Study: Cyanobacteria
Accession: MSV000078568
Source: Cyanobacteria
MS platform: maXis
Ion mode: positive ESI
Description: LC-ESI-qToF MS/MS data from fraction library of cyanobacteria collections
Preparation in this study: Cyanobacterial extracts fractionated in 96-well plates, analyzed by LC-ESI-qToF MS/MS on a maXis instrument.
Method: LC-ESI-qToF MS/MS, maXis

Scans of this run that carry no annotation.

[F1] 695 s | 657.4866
129.983 (65), 158.964 (60), 168.011 (67), 218.955 (68), 221.149 (65), 226.956 (61), 283.262 (100), 486.291 (67), 494.562 (61), 524.834 (60), 525.296 (88), 531.351 (89), 625.330 (60), 654.425 (69)

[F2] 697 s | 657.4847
122.096 (61), 158.962 (52), 226.953 (100), 268.253 (43), 320.862 (45), 441.302 (54), 494.566 (42), 507.342 (43), 524.819 (61), 631.611 (46), 654.600 (47), 655.383 (45), 655.523 (63), 655.605 (63)

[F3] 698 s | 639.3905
71.058 (28), 157.101 (26), 158.968 (31), 243.940 (26), 265.971 (28), 283.263 (41), 345.207 (29), 408.074 (28), 535.073 (29), 569.308 (45), 570.327 (67), 637.346 (100), 637.542 (30), 637.863 (27)

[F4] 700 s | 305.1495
113.066 (79), 174.138 (75), 262.053 (92), 303.074 (77), 303.112 (100), 303.181 (79), 303.236 (83)

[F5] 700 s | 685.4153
129.987 (5), 136.109 (6), 158.961 (5), 226.951 (8), 283.275 (5), 388.860 (5), 401.953 (5), 434.266 (6), 609.391 (5), 614.412 (5), 682.112 (6), 682.517 (7), 683.432 (100), 683.525 (8)

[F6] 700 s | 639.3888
90.976 (28), 121.062 (24), 138.047 (28), 189.163 (24), 226.959 (51), 261.151 (32), 304.975 (25), 360.246 (29), 366.959 (27), 569.312 (46), 636.495 (43), 637.351 (100), 637.541 (28), 637.851 (25)

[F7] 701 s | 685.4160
117.092 (5), 158.961 (7), 226.951 (6), 243.942 (6), 345.194 (5), 407.260 (5), 429.082 (5), 515.909 (5), 579.493 (5), 641.550 (5), 664.461 (6), 681.882 (6), 682.448 (8), 683.433 (100)

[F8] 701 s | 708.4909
158.962 (7), 226.952 (8), 383.133 (7), 439.201 (20), 440.203 (9), 495.265 (100), 496.269 (36), 551.326 (36), 552.330 (12), 607.381 (10), 608.393 (15), 663.450 (48), 664.455 (30), 665.454 (14)

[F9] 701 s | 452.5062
121.988 (67), 123.110 (65), 242.287 (80), 263.168 (67), 320.901 (100), 352.121 (65), 371.172 (88), 382.297 (70), 383.235 (68), 385.162 (65), 393.204 (73), 413.266 (68), 449.193 (68), 449.244 (73)

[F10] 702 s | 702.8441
158.965 (22), 226.952 (100), 259.177 (15), 362.923 (21), 430.911 (60), 431.918 (33), 495.267 (33), 498.904 (19), 551.326 (30), 607.385 (20), 663.458 (23), 699.562 (21), 700.384 (16), 700.951 (21)

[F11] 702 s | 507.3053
254.282 (14), 261.109 (9), 304.971 (10), 372.964 (9), 403.162 (10), 404.794 (10), 433.233 (10), 437.233 (42), 441.303 (10), 442.291 (14), 459.215 (24), 469.322 (12), 504.514 (34), 505.541 (100)

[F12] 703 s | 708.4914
227.009 (5), 383.237 (7), 439.312 (23), 440.319 (4), 495.390 (100), 496.394 (24), 497.392 (7), 551.465 (48), 552.468 (23), 607.545 (16), 608.548 (4), 663.617 (66), 664.621 (28), 665.625 (3)
